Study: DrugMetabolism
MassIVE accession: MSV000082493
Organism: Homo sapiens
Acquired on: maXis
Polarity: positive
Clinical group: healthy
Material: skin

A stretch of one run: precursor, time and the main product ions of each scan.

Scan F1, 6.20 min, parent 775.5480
(679.459,0.455)
(563.376,0.474)
(447.294,0.484)
(302.209,0.620)
(273.187,1.000)
(244.165,0.766)
(215.146,0.924)
(186.124,0.880)
(175.131,0.590)
(117.088,0.576)

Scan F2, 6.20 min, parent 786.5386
(786.538,1.000)
(784.554,0.049)
(784.221,0.030)
(784.059,0.035)
(783.886,0.026)
(783.607,0.016)
(783.534,0.059)
(563.381,0.023)
(365.134,0.044)
(244.165,0.017)

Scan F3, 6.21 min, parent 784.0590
(784.056,0.904)
(691.501,0.615)
(621.420,0.307)
(505.343,0.500)
(389.262,0.316)
(365.136,1.000)
(215.138,0.326)
(175.134,0.560)
(101.091,0.303)
(81.028,0.284)

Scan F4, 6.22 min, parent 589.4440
(589.445,0.272)
(586.051,0.430)
(310.311,0.199)
(233.176,0.240)
(176.134,0.146)
(175.130,0.531)
(173.152,0.248)
(117.089,1.000)
(115.108,0.524)
(99.077,0.111)

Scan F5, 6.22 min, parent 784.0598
(784.055,1.000)
(782.559,0.377)
(679.463,0.337)
(447.297,0.724)
(365.136,0.447)
(331.220,0.528)
(244.169,0.337)
(175.131,0.563)
(117.088,0.412)
(108.084,0.367)

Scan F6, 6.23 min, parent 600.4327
(272.199,0.276)
(243.175,0.468)
(231.199,0.391)
(214.156,0.825)
(185.133,0.702)
(175.130,0.265)
(173.153,0.966)
(117.089,0.241)
(115.109,1.000)
(81.028,0.509)

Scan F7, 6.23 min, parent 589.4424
(291.217,0.162)
(233.178,0.334)
(175.133,0.752)
(173.152,0.504)
(159.139,0.109)
(117.089,1.000)
(115.110,0.567)
(115.074,0.142)
(101.092,0.157)
(99.077,0.165)

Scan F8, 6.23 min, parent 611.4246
(611.424,1.000)
(608.951,0.029)
(425.370,0.037)
(424.364,0.131)
(423.362,0.509)
(337.103,0.012)
(273.224,0.029)
(189.112,0.015)
(165.134,0.013)
(115.108,0.028)

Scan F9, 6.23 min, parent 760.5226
(291.218,0.506)
(262.197,0.346)
(233.176,0.815)
(204.154,0.422)
(175.132,0.833)
(166.127,0.366)
(137.104,0.319)
(117.089,1.000)
(115.073,0.338)
(108.083,0.494)

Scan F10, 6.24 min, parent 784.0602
(784.064,1.000)
(775.532,0.267)
(737.511,0.267)
(621.417,0.336)
(505.339,0.375)
(447.292,0.466)
(365.140,0.474)
(244.163,0.375)
(197.115,0.328)
(166.127,0.297)

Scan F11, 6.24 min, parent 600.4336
(289.238,0.174)
(243.176,0.507)
(231.194,0.442)
(214.155,0.961)
(185.134,0.781)
(175.132,0.283)
(173.154,1.000)
(117.088,0.416)
(115.108,0.793)
(81.027,0.645)

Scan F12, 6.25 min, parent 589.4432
(291.219,0.163)
(233.173,0.499)
(175.132,0.522)
(174.155,0.087)
(173.152,0.533)
(118.093,0.107)
(117.089,1.000)
(115.109,0.664)
(115.072,0.138)
(101.094,0.086)

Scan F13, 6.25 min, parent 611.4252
(611.425,1.000)
(609.444,0.013)
(424.370,0.059)
(423.362,0.107)
(272.192,0.012)
(243.177,0.019)
(231.192,0.012)
(214.156,0.011)
(173.152,0.014)
(117.086,0.013)

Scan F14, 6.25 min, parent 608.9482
(608.951,0.236)
(424.362,0.215)
(423.364,1.000)
(301.216,0.200)
(272.200,0.163)
(214.155,0.449)
(185.131,0.176)
(173.152,0.405)
(115.108,0.232)
(85.100,0.116)

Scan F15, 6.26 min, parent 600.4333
(243.177,0.321)
(233.175,0.193)
(231.196,0.302)
(214.155,0.763)
(185.134,0.592)
(175.133,0.200)
(173.153,1.000)
(117.088,0.378)
(115.109,0.668)
(81.027,0.458)

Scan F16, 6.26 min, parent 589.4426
(349.258,0.085)
(291.218,0.145)
(233.174,0.282)
(175.132,0.439)
(173.153,0.417)
(117.088,1.000)
(115.109,0.391)
(115.075,0.097)
(101.091,0.045)
(99.076,0.064)

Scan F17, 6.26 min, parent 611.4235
(611.424,1.000)
(609.452,0.019)
(608.945,0.018)
(424.367,0.011)
(423.363,0.015)
(243.177,0.012)
(214.154,0.013)
(185.134,0.012)
(173.153,0.018)
(115.109,0.015)

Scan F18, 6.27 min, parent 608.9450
(608.947,0.406)
(600.436,0.492)
(429.283,0.305)
(424.340,0.225)
(423.360,0.722)
(243.173,0.508)
(214.155,1.000)
(185.136,0.449)
(173.153,0.717)
(115.109,0.824)

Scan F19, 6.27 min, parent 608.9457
(608.946,0.636)
(606.444,0.225)
(600.956,0.244)
(301.218,0.318)
(272.200,0.430)
(243.176,0.612)
(214.157,0.624)
(185.130,0.357)
(173.153,1.000)
(115.110,0.314)

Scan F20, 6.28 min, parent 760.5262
(233.175,0.904)
(204.154,0.580)
(200.121,0.393)
(175.132,1.000)
(166.128,0.478)
(157.122,0.461)
(117.091,0.430)
(115.072,0.420)
(108.083,0.355)
(87.041,0.507)

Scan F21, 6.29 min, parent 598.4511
(243.176,0.487)
(233.173,0.225)
(231.197,0.243)
(214.155,0.985)
(185.133,0.613)
(175.131,0.192)
(173.152,1.000)
(117.088,0.390)
(115.109,0.748)
(81.027,0.413)

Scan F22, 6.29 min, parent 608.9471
(608.947,0.689)
(600.933,0.233)
(423.361,0.254)
(301.222,0.242)
(272.197,0.809)
(243.175,0.582)
(214.155,0.448)
(173.153,0.812)
(115.109,1.000)
(81.025,0.299)

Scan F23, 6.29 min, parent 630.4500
(627.483,0.342)
(289.244,0.154)
(272.194,0.124)
(231.196,0.347)
(214.157,0.316)
(185.137,0.202)
(175.130,0.135)
(173.153,1.000)
(115.110,0.423)
(101.092,0.178)

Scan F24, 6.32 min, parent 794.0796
(291.216,0.709)
(262.192,0.489)
(233.174,1.000)
(175.131,0.679)
(166.127,0.646)
(137.106,0.371)
(117.088,0.777)
(115.072,0.308)
(108.083,0.624)
(99.078,0.539)

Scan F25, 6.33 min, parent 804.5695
(621.423,0.521)
(505.335,0.477)
(302.208,0.795)
(273.186,0.501)
(244.165,0.771)
(233.174,0.560)
(215.144,1.000)
(186.124,0.678)
(175.131,0.620)
(117.089,0.596)

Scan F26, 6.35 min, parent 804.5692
(563.381,0.768)
(505.334,0.633)
(447.292,0.872)
(302.208,1.000)
(273.188,0.834)
(244.166,0.656)
(215.146,0.735)
(186.126,0.617)
(175.132,0.983)
(117.089,0.776)

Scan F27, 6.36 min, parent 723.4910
(685.433,0.282)
(665.467,0.088)
(664.457,0.472)
(663.455,1.000)
(608.396,0.177)
(607.394,0.472)
(552.330,0.096)
(551.329,0.235)
(495.264,0.191)
(439.204,0.090)

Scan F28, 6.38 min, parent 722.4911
(685.433,0.130)
(665.459,0.078)
(664.458,0.415)
(663.453,1.000)
(608.395,0.170)
(607.393,0.373)
(552.334,0.074)
(551.331,0.263)
(495.267,0.167)
(383.144,0.081)

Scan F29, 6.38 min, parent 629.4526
(627.474,0.303)
(411.365,0.397)
(272.197,0.421)
(243.179,0.458)
(233.173,0.384)
(214.158,0.835)
(185.132,0.414)
(173.153,1.000)
(115.110,0.697)
(81.028,0.525)

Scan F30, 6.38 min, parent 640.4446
(640.445,1.000)
(638.466,0.031)
(637.971,0.030)
(371.270,0.017)
(337.108,0.046)
(325.197,0.035)
(243.176,0.018)
(232.193,0.016)
(131.103,0.018)
(81.028,0.032)

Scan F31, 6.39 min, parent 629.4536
(429.282,0.171)
(272.196,0.342)
(243.176,0.404)
(231.194,0.376)
(214.159,0.436)
(185.133,0.338)
(173.152,1.000)
(117.088,0.333)
(115.109,0.656)
(81.027,0.466)

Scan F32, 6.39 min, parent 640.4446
(640.447,1.000)
(638.475,0.039)
(637.984,0.020)
(487.333,0.019)
(337.107,0.031)
(325.199,0.032)
(243.175,0.025)
(214.160,0.027)
(185.134,0.017)
(117.091,0.026)

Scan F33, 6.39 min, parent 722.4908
(685.439,0.160)
(665.464,0.090)
(664.457,0.450)
(663.454,1.000)
(608.397,0.158)
(607.389,0.406)
(552.333,0.106)
(551.332,0.254)
(495.265,0.123)
(175.132,0.079)

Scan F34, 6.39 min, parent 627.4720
(625.026,0.271)
(624.034,1.000)
(243.177,0.315)
(231.197,0.290)
(214.154,0.645)
(185.134,0.441)
(173.152,0.918)
(117.088,0.338)
(115.109,0.625)
(81.027,0.324)

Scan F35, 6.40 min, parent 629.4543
(272.197,0.227)
(243.177,0.405)
(233.175,0.248)
(231.195,0.289)
(214.155,0.847)
(185.134,0.561)
(173.154,1.000)
(117.088,0.509)
(115.109,0.618)
(81.027,0.423)

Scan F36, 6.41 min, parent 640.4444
(640.445,1.000)
(638.464,0.014)
(637.972,0.022)
(337.104,0.013)
(325.201,0.020)
(243.173,0.023)
(214.155,0.035)
(185.131,0.025)
(173.155,0.027)
(115.105,0.015)

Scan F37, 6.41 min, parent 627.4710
(624.034,0.688)
(243.178,0.274)
(231.196,0.400)
(214.155,0.602)
(185.133,0.497)
(175.132,0.376)
(173.154,1.000)
(117.090,0.380)
(115.110,0.761)
(81.027,0.404)

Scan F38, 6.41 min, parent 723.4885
(686.440,0.066)
(685.435,0.144)
(665.462,0.144)
(664.456,0.414)
(663.453,1.000)
(608.396,0.148)
(607.392,0.401)
(552.331,0.077)
(551.331,0.282)
(495.266,0.152)

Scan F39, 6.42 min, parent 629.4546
(272.199,0.278)
(243.176,0.456)
(231.195,0.330)
(214.156,0.909)
(185.133,0.625)
(175.132,0.228)
(173.153,1.000)
(117.089,0.331)
(115.109,0.575)
(81.027,0.438)

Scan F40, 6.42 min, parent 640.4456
(640.445,1.000)
(638.472,0.023)
(637.971,0.017)
(325.201,0.008)
(272.197,0.020)
(243.176,0.008)
(214.156,0.020)
(185.141,0.009)
(173.151,0.013)
(115.112,0.008)

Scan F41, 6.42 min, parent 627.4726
(624.037,0.575)
(243.175,0.351)
(231.195,0.243)
(214.156,0.788)
(185.134,0.418)
(175.132,0.234)
(173.153,1.000)
(117.088,0.417)
(115.109,0.551)
(81.028,0.382)

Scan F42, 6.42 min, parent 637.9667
(637.966,1.000)
(635.469,0.367)
(617.440,0.360)
(325.196,0.322)
(272.200,0.699)
(243.177,0.706)
(214.154,0.498)
(173.154,0.741)
(117.089,0.605)
(115.109,0.796)

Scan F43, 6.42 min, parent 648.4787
(646.414,0.054)
(349.261,0.065)
(338.109,0.084)
(337.106,1.000)
(233.177,0.064)
(175.133,0.142)
(173.152,0.105)
(159.139,0.033)
(117.089,0.177)
(115.110,0.115)

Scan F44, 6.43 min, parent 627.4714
(624.033,0.406)
(272.198,0.280)
(243.176,0.545)
(231.195,0.365)
(214.155,0.888)
(185.133,0.513)
(173.154,1.000)
(117.089,0.472)
(115.109,0.796)
(81.027,0.505)

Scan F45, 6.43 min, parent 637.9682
(637.972,1.000)
(635.469,0.348)
(337.107,0.213)
(272.195,0.303)
(243.176,0.824)
(231.196,0.249)
(214.157,0.482)
(175.134,0.241)
(174.157,0.235)
(173.154,0.799)

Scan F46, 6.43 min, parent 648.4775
(646.925,0.049)
(646.425,0.067)
(587.321,0.049)
(338.106,0.119)
(337.104,1.000)
(233.174,0.071)
(175.131,0.104)
(173.153,0.127)
(117.090,0.117)
(115.108,0.146)

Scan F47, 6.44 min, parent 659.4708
(608.392,0.177)
(607.390,1.000)
(551.327,0.513)
(496.277,0.161)
(495.264,0.620)
(439.196,0.252)
(214.155,0.148)
(173.154,0.184)
(117.089,0.156)
(115.108,0.304)

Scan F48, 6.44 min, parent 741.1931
(504.105,0.293)
(503.104,0.354)
(429.092,0.248)
(415.036,0.263)
(359.027,0.211)
(355.071,0.245)
(301.061,0.263)
(300.062,0.315)
(299.064,1.000)
(117.088,0.231)

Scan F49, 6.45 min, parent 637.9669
(637.972,1.000)
(337.105,0.198)
(330.240,0.187)
(301.220,0.254)
(243.177,0.275)
(214.154,0.366)
(185.136,0.185)
(173.153,0.703)
(117.086,0.214)
(115.109,0.526)

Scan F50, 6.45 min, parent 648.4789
(646.919,0.078)
(646.424,0.089)
(338.109,0.214)
(337.105,1.000)
(233.176,0.085)
(175.129,0.101)
(173.153,0.116)
(117.089,0.160)
(115.109,0.120)
(101.094,0.042)

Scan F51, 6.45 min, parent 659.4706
(607.389,0.938)
(552.332,0.207)
(551.327,1.000)
(495.270,0.894)
(439.203,0.228)
(301.217,0.245)
(214.153,0.258)
(185.133,0.230)
(173.154,0.851)
(115.110,0.420)

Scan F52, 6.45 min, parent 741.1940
(562.527,0.389)
(503.107,0.267)
(429.089,0.377)
(359.031,0.296)
(301.058,0.279)
(300.063,0.282)
(299.062,1.000)
(262.248,0.291)
(239.094,0.422)
(117.089,0.329)

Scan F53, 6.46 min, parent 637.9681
(637.966,1.000)
(629.447,0.166)
(337.103,0.189)
(272.197,0.298)
(243.178,0.431)
(214.155,0.806)
(185.132,0.242)
(173.152,0.639)
(117.089,0.261)
(115.108,0.392)

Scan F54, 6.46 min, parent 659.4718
(607.389,1.000)
(551.321,0.606)
(495.271,0.758)
(439.205,0.224)
(412.357,0.184)
(383.142,0.210)
(214.155,0.207)
(173.153,0.534)
(117.089,0.195)
(115.110,0.571)

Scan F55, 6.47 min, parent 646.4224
(646.422,0.105)
(642.948,0.100)
(465.349,0.094)
(337.106,1.000)
(291.221,0.123)
(233.174,0.137)
(175.131,0.309)
(173.154,0.285)
(117.087,0.327)
(115.109,0.151)

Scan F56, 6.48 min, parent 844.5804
(844.576,1.000)
(842.624,0.117)
(842.111,0.055)
(841.884,0.075)
(841.566,0.051)
(841.120,0.053)
(505.340,0.048)
(311.173,0.064)
(224.175,0.055)
(117.092,0.069)

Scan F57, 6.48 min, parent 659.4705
(607.387,0.610)
(551.332,0.464)
(495.265,0.370)
(272.202,0.198)
(243.176,0.409)
(231.199,0.198)
(214.157,1.000)
(175.133,0.279)
(173.153,0.506)
(115.108,0.630)

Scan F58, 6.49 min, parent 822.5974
(291.222,0.573)
(262.197,0.280)
(233.173,0.823)
(204.153,0.286)
(175.131,1.000)
(166.125,0.253)
(117.088,0.692)
(115.074,0.363)
(108.083,0.219)
(99.078,0.257)

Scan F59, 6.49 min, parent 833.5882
(795.530,0.566)
(273.188,0.725)
(244.164,0.833)
(215.144,0.528)
(186.123,0.636)
(185.114,0.604)
(175.135,0.566)
(117.089,1.000)
(115.072,0.728)
(101.093,0.573)

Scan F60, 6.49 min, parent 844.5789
(844.579,1.000)
(842.569,0.040)
(842.100,0.092)
(841.585,0.037)
(795.544,0.031)
(621.423,0.032)
(316.218,0.029)
(195.156,0.031)
(115.073,0.042)
(81.029,0.027)

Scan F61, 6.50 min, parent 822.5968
(291.218,0.399)
(262.197,0.402)
(233.175,1.000)
(204.152,0.288)
(195.148,0.230)
(175.131,0.661)
(166.126,0.309)
(137.104,0.308)
(117.089,0.473)
(101.094,0.247)

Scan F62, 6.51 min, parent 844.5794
(844.579,1.000)
(842.599,0.081)
(842.100,0.057)
(841.093,0.025)
(447.287,0.022)
(365.136,0.026)
(273.187,0.024)
(186.126,0.022)
(175.129,0.032)
(117.088,0.021)

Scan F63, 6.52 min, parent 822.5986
(291.217,0.585)
(262.196,0.538)
(233.175,1.000)
(204.156,0.477)
(175.131,0.978)
(166.128,0.316)
(137.104,0.360)
(117.088,0.587)
(115.074,0.442)
(108.084,0.352)

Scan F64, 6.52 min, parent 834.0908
(830.060,0.563)
(737.502,0.605)
(679.457,0.563)
(505.336,0.641)
(447.295,0.537)
(302.207,0.556)
(273.188,1.000)
(215.144,0.790)
(186.124,0.853)
(117.088,0.688)

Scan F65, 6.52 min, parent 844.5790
(844.579,1.000)
(842.595,0.059)
(842.112,0.072)
(389.260,0.024)
(233.179,0.020)
(215.149,0.018)
(186.122,0.027)
(175.133,0.037)
(117.087,0.024)
(87.040,0.018)

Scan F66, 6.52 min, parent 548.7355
(367.268,0.378)
(337.103,0.554)
(204.158,0.251)
(175.133,0.884)
(166.128,0.210)
(137.106,0.618)
(117.089,0.933)
(115.074,0.259)
(108.084,1.000)
(99.076,0.303)

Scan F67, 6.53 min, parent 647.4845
(338.108,0.083)
(337.106,1.000)
(291.210,0.029)
(233.173,0.086)
(231.196,0.036)
(175.133,0.181)
(173.151,0.138)
(117.088,0.344)
(115.109,0.115)
(115.070,0.050)

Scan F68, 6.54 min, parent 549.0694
(367.277,0.258)
(337.111,0.161)
(233.174,0.317)
(175.135,0.317)
(157.122,0.203)
(137.104,0.524)
(117.089,1.000)
(115.072,0.156)
(108.083,0.771)
(99.076,0.281)

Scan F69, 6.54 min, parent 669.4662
(669.464,1.000)
(667.497,0.111)
(667.399,0.032)
(366.146,0.027)
(365.132,0.050)
(351.145,0.033)
(337.113,0.025)
(325.198,0.047)
(173.160,0.049)
(117.088,0.033)

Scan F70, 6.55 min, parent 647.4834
(338.109,0.126)
(337.105,1.000)
(233.176,0.220)
(175.133,0.429)
(174.157,0.070)
(173.151,0.296)
(118.091,0.101)
(117.089,0.629)
(115.110,0.404)
(101.095,0.073)

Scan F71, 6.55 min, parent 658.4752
(551.328,0.231)
(243.176,0.366)
(233.174,0.441)
(214.156,1.000)
(185.132,0.198)
(175.130,0.192)
(173.153,0.644)
(117.089,0.461)
(115.108,0.909)
(81.029,0.251)

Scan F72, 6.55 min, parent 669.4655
(669.465,1.000)
(667.493,0.035)
(666.981,0.056)
(499.267,0.018)
(365.144,0.025)
(272.191,0.018)
(231.197,0.022)
(196.065,0.016)
(173.153,0.044)
(81.024,0.019)

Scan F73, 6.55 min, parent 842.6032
(842.602,1.000)
(841.071,0.341)
(563.371,0.348)
(447.300,0.380)
(273.186,0.333)
(233.172,0.549)
(186.125,0.782)
(175.134,0.337)
(157.122,0.369)
(117.088,0.671)

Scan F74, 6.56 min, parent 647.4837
(337.106,0.887)
(291.217,0.141)
(233.175,0.289)
(175.132,0.569)
(174.149,0.094)
(173.153,0.456)
(118.094,0.099)
(117.088,1.000)
(116.111,0.113)
(115.109,0.448)

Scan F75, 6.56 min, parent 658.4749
(272.198,0.296)
(243.178,0.622)
(231.196,0.309)
(214.157,0.662)
(185.133,0.554)
(175.134,0.345)
(173.152,1.000)
(117.087,0.558)
(115.109,0.809)
(81.027,0.405)

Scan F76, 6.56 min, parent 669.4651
(669.465,1.000)
(667.491,0.027)
(666.986,0.053)
(386.245,0.012)
(365.131,0.016)
(330.239,0.012)
(301.220,0.017)
(243.179,0.016)
(214.153,0.022)
(173.153,0.033)

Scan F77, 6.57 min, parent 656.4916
(272.197,0.506)
(243.179,0.287)
(231.195,0.567)
(214.156,1.000)
(185.133,0.662)
(175.130,0.276)
(173.153,0.873)
(117.088,0.563)
(115.109,0.910)
(81.027,0.573)

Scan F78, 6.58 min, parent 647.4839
(349.258,0.133)
(337.106,0.789)
(291.217,0.173)
(233.175,0.380)
(175.132,0.674)
(174.143,0.111)
(173.152,0.814)
(117.089,1.000)
(115.109,0.753)
(115.073,0.120)

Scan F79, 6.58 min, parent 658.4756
(272.196,0.341)
(243.176,0.517)
(231.197,0.320)
(214.155,0.822)
(185.133,0.552)
(175.132,0.174)
(173.153,1.000)
(117.088,0.302)
(115.109,0.594)
(81.027,0.374)

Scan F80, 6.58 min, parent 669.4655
(669.467,1.000)
(667.498,0.044)
(666.988,0.052)
(243.178,0.022)
(234.172,0.010)
(214.157,0.035)
(173.156,0.025)
(117.090,0.016)
(115.110,0.040)
(81.028,0.013)

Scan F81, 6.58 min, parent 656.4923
(243.175,0.449)
(233.175,0.253)
(231.196,0.277)
(214.155,0.747)
(185.135,0.206)
(175.130,0.189)
(173.153,1.000)
(117.087,0.390)
(115.109,0.682)
(81.028,0.305)

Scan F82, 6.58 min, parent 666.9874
(666.990,1.000)
(665.458,0.327)
(664.460,0.282)
(663.459,0.753)
(658.982,0.260)
(272.194,0.391)
(243.178,0.423)
(214.153,0.506)
(173.152,0.968)
(115.109,0.711)

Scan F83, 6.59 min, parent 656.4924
(272.196,0.290)
(243.177,0.512)
(231.197,0.282)
(214.155,0.976)
(185.134,0.667)
(175.132,0.174)
(173.153,1.000)
(117.088,0.382)
(115.110,0.664)
(81.028,0.387)

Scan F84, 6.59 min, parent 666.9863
(666.986,1.000)
(663.455,0.377)
(658.980,0.258)
(495.270,0.258)
(243.183,0.276)
(231.195,0.425)
(214.154,0.511)
(185.134,0.230)
(173.152,0.686)
(115.110,0.314)

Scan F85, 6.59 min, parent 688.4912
(686.437,0.185)
(685.432,0.255)
(658.477,0.164)
(243.179,0.139)
(233.177,0.158)
(214.156,0.149)
(185.133,0.234)
(173.153,1.000)
(117.089,0.288)
(115.109,0.566)

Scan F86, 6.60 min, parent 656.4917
(272.197,0.217)
(243.176,0.496)
(231.195,0.264)
(214.155,0.810)
(185.134,0.533)
(175.133,0.233)
(173.152,1.000)
(117.089,0.308)
(115.109,0.638)
(81.028,0.387)

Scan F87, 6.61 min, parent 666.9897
(666.988,1.000)
(608.392,0.237)
(607.392,0.366)
(301.218,0.256)
(243.176,0.524)
(231.194,0.362)
(214.156,0.494)
(185.132,0.300)
(173.153,0.381)
(115.108,0.851)

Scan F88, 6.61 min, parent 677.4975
(675.942,0.093)
(366.139,0.196)
(365.137,1.000)
(338.112,0.109)
(337.105,0.445)
(233.174,0.074)
(175.134,0.141)
(173.153,0.193)
(117.089,0.121)
(115.108,0.129)

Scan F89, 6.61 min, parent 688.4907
(686.523,0.200)
(685.524,0.285)
(685.442,0.175)
(330.740,0.163)
(272.199,0.251)
(243.176,0.308)
(214.156,0.236)
(185.136,0.182)
(173.153,1.000)
(115.110,0.382)

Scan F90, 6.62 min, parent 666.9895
(666.991,1.000)
(664.449,0.235)
(663.460,0.220)
(607.396,0.245)
(272.195,0.378)
(243.177,0.494)
(231.196,0.246)
(214.152,0.445)
(173.153,0.458)
(115.109,0.468)

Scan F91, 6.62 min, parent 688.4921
(685.433,0.369)
(272.701,0.172)
(272.193,0.155)
(243.177,0.363)
(231.195,0.281)
(214.155,0.569)
(175.134,0.300)
(174.154,0.165)
(173.152,1.000)
(115.109,0.556)

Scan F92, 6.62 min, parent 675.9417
(675.941,0.126)
(366.140,0.208)
(365.137,1.000)
(338.106,0.109)
(337.104,0.434)
(233.175,0.127)
(175.133,0.202)
(173.150,0.218)
(117.088,0.369)
(115.108,0.200)

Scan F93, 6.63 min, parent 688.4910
(685.513,0.278)
(685.438,0.344)
(272.200,0.381)
(243.176,0.536)
(231.194,0.350)
(214.160,0.605)
(173.152,0.850)
(117.088,0.453)
(115.109,1.000)
(101.096,0.319)

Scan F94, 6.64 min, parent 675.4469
(675.440,0.072)
(366.139,0.088)
(365.136,1.000)
(337.104,0.364)
(233.176,0.178)
(231.208,0.071)
(175.131,0.259)
(173.152,0.151)
(117.090,0.151)
(115.110,0.157)

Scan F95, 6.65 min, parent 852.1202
(291.216,0.645)
(262.195,0.429)
(233.175,0.716)
(204.154,0.524)
(175.132,0.873)
(166.125,0.453)
(157.123,0.432)
(137.105,0.390)
(117.089,1.000)
(115.075,0.312)

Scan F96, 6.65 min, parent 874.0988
(874.101,1.000)
(872.588,0.502)
(872.116,0.067)
(871.613,0.086)
(871.123,0.139)
(870.627,0.065)
(793.534,0.061)
(621.415,0.049)
(322.730,0.036)
(206.140,0.040)

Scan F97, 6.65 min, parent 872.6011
(613.061,0.441)
(563.380,0.524)
(505.323,0.512)
(358.280,0.429)
(302.198,0.631)
(244.164,0.607)
(227.203,0.560)
(175.130,1.000)
(117.087,0.965)
(115.071,0.512)

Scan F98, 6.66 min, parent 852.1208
(291.218,0.709)
(262.197,0.421)
(233.174,0.917)
(204.153,0.748)
(175.130,1.000)
(166.126,0.448)
(137.104,0.511)
(117.088,0.564)
(108.084,0.338)
(99.077,0.370)

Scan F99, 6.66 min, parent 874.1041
(874.103,1.000)
(872.594,0.229)
(872.120,0.132)
(871.623,0.084)
(871.121,0.158)
(806.478,0.041)
(561.372,0.046)
(505.339,0.043)
(207.173,0.043)
(99.079,0.061)

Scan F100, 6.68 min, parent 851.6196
(291.218,0.459)
(262.196,0.368)
(233.176,0.854)
(204.154,0.511)
(175.132,1.000)
(166.127,0.550)
(157.120,0.557)
(117.089,0.601)
(115.073,0.323)
(101.093,0.320)
